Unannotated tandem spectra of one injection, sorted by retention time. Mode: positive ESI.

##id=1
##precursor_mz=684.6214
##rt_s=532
| peak | M/Z | Abund |
| ----- | ----- | ----- |
| 1 | 151.0729 | 0.01 |
| 2 | 257.2342 | 0.02 |
| 3 | 283.2744 | 0.01 |
| 4 | 369.3430 | 0.03 |
| 5 | 384.3218 | 0.02 |
| 6 | 385.3148 | 0.01 |
| 7 | 386.3594 | 0.03 |
| 8 | 387.3527 | 0.01 |
| 9 | 411.3461 | 0.02 |
| 10 | 550.4832 | 0.01 |
| 11 | 579.5188 | 0.02 |
| 12 | 580.5394 | 0.03 |
| 13 | 649.5880 | 0.15 |
| 14 | 666.6628 | 0.09 |
| 15 | 672.6289 | 0.41 |
| 16 | 684.6217 | 1.00 |
END

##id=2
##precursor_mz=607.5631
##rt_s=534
| peak | M/Z | Abund |
| ----- | ----- | ----- |
| 1 | 71.0898 | 0.01 |
| 2 | 217.0150 | 0.06 |
| 3 | 605.6299 | 0.02 |
| 4 | 607.5679 | 1.00 |
END

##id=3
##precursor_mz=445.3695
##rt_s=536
| peak | M/Z | Abund |
| ----- | ----- | ----- |
| 1 | 83.0871 | 0.03 |
| 2 | 139.0756 | 0.08 |
| 3 | 149.1052 | 0.04 |
| 4 | 151.0744 | 0.11 |
| 5 | 163.1480 | 0.06 |
| 6 | 177.0905 | 0.05 |
| 7 | 193.0860 | 0.08 |
| 8 | 195.0534 | 0.05 |
| 9 | 207.0337 | 0.13 |
| 10 | 219.1694 | 0.03 |
| 11 | 221.1201 | 0.09 |
| 12 | 289.2856 | 0.26 |
| 13 | 307.3062 | 0.16 |
| 14 | 341.0073 | 0.21 |
| 15 | 417.3598 | 0.14 |
| 16 | 427.3641 | 0.19 |
| 17 | 428.3724 | 0.25 |
| 18 | 445.3650 | 1.00 |
END

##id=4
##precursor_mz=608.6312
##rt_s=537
| peak | M/Z | Abund |
| ----- | ----- | ----- |
| 1 | 240.2655 | 0.01 |
| 2 | 254.2827 | 0.01 |
| 3 | 268.2993 | 0.25 |
| 4 | 286.3132 | 0.05 |
| 5 | 340.3559 | 0.10 |
| 6 | 588.6913 | 0.01 |
| 7 | 590.6215 | 0.33 |
| 8 | 590.6656 | 0.01 |
| 9 | 591.6024 | 0.01 |
| 10 | 606.7047 | 0.01 |
| 11 | 608.6321 | 1.00 |
END

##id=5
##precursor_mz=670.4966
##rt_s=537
| peak | M/Z | Abund |
| ----- | ----- | ----- |
| 1 | 147.1198 | 0.08 |
| 2 | 149.1305 | 0.09 |
| 3 | 161.1492 | 0.04 |
| 4 | 201.1615 | 0.05 |
| 5 | 244.2088 | 0.05 |
| 6 | 301.2205 | 0.09 |
| 7 | 341.3213 | 0.10 |
| 8 | 355.0759 | 0.13 |
| 9 | 369.3514 | 1.00 |
| 10 | 369.3764 | 0.26 |
| 11 | 370.3573 | 0.99 |
| 12 | 397.3311 | 0.10 |
| 13 | 411.3363 | 0.10 |
| 14 | 656.6068 | 0.04 |
| 15 | 656.6487 | 0.42 |
| 16 | 668.4760 | 0.13 |
END

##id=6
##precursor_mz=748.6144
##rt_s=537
| peak | M/Z | Abund |
| ----- | ----- | ----- |
| 1 | 184.0760 | 0.04 |
| 2 | 308.2965 | 0.01 |
| 3 | 385.2674 | 0.01 |
| 4 | 432.3497 | 0.21 |
| 5 | 492.3769 | 0.06 |
| 6 | 493.4218 | 0.02 |
| 7 | 730.5718 | 0.02 |
| 8 | 730.6063 | 0.01 |
| 9 | 731.5884 | 0.01 |
| 10 | 748.6123 | 1.00 |
END

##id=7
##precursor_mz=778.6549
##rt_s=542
| peak | M/Z | Abund |
| ----- | ----- | ----- |
| 1 | 193.0151 | 0.04 |
| 2 | 209.0111 | 0.02 |
| 3 | 221.0496 | 0.25 |
| 4 | 236.2382 | 0.03 |
| 5 | 461.2930 | 0.11 |
| 6 | 473.3288 | 0.36 |
| 7 | 474.4566 | 0.06 |
| 8 | 479.2932 | 0.03 |
| 9 | 489.3246 | 0.03 |
| 10 | 595.4570 | 0.02 |
| 11 | 701.5823 | 0.03 |
| 12 | 710.3807 | 0.02 |
| 13 | 713.5876 | 0.04 |
| 14 | 725.6085 | 0.18 |
| 15 | 743.6193 | 1.00 |
| 16 | 761.6292 | 0.10 |
| 17 | 761.6547 | 0.06 |
| 18 | 778.6526 | 0.86 |
END

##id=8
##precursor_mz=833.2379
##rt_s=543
| peak | M/Z | Abund |
| ----- | ----- | ----- |
| 1 | 147.0740 | 0.02 |
| 2 | 184.0762 | 0.03 |
| 3 | 221.0842 | 0.04 |
| 4 | 281.0538 | 0.10 |
| 5 | 282.0537 | 0.05 |
| 6 | 355.0703 | 0.11 |
| 7 | 355.0865 | 0.05 |
| 8 | 356.0557 | 0.01 |
| 9 | 356.0754 | 0.09 |
| 10 | 430.0965 | 0.01 |
| 11 | 504.1082 | 0.03 |
| 12 | 815.0415 | 0.02 |
| 13 | 833.2476 | 1.00 |
END

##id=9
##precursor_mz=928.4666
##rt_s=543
| peak | M/Z | Abund |
| ----- | ----- | ----- |
| 1 | 59.0620 | 0.02 |
| 2 | 59.0734 | 0.01 |
| 3 | 723.4849 | 0.02 |
| 4 | 734.5605 | 0.02 |
| 5 | 843.4260 | 0.03 |
| 6 | 870.4203 | 0.05 |
| 7 | 870.4663 | 0.02 |
| 8 | 901.4567 | 0.12 |
| 9 | 904.7303 | 0.04 |
| 10 | 925.6144 | 0.01 |
| 11 | 928.4792 | 1.00 |
END

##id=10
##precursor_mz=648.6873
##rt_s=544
| peak | M/Z | Abund |
| ----- | ----- | ----- |
| 1 | 264.2660 | 0.11 |
| 2 | 265.2717 | 0.13 |
| 3 | 266.2761 | 0.08 |
| 4 | 268.2999 | 0.03 |
| 5 | 278.2836 | 0.16 |
| 6 | 279.2871 | 0.20 |
| 7 | 280.2931 | 0.10 |
| 8 | 282.2770 | 0.03 |
| 9 | 282.3153 | 0.50 |
| 10 | 291.1138 | 0.04 |
| 11 | 293.3008 | 0.06 |
| 12 | 297.2945 | 0.06 |
| 13 | 300.3251 | 0.13 |
| 14 | 347.1832 | 0.04 |
| 15 | 366.3710 | 0.04 |
| 16 | 442.2938 | 0.05 |
| 17 | 630.6516 | 1.00 |
| 18 | 646.6165 | 0.03 |
END

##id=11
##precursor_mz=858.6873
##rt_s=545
| peak | M/Z | Abund |
| ----- | ----- | ----- |
| 1 | 116.9685 | 0.08 |
| 2 | 184.0733 | 0.40 |
| 3 | 195.0360 | 1.00 |
| 4 | 646.6476 | 0.04 |
| 5 | 763.4974 | 0.04 |
| 6 | 775.5406 | 0.02 |
| 7 | 840.5725 | 0.02 |
END

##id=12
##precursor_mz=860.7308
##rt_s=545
| peak | M/Z | Abund |
| ----- | ----- | ----- |
| 1 | 184.0735 | 0.06 |
| 2 | 195.0366 | 0.13 |
| 3 | 196.0394 | 0.03 |
| 4 | 515.4127 | 0.02 |
| 5 | 541.4233 | 0.07 |
| 6 | 549.4870 | 0.03 |
| 7 | 561.4506 | 0.07 |
| 8 | 563.4686 | 0.15 |
| 9 | 565.4822 | 0.05 |
| 10 | 573.4901 | 0.07 |
| 11 | 575.5093 | 0.09 |
| 12 | 587.4705 | 0.09 |
| 13 | 589.4799 | 0.06 |
| 14 | 601.5169 | 0.04 |
| 15 | 615.4948 | 0.02 |
| 16 | 825.6835 | 0.02 |
| 17 | 843.7026 | 0.06 |
| 18 | 860.7315 | 1.00 |
END

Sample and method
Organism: Homo sapiens
Material: plasma
Method: QTOF positive mode
Data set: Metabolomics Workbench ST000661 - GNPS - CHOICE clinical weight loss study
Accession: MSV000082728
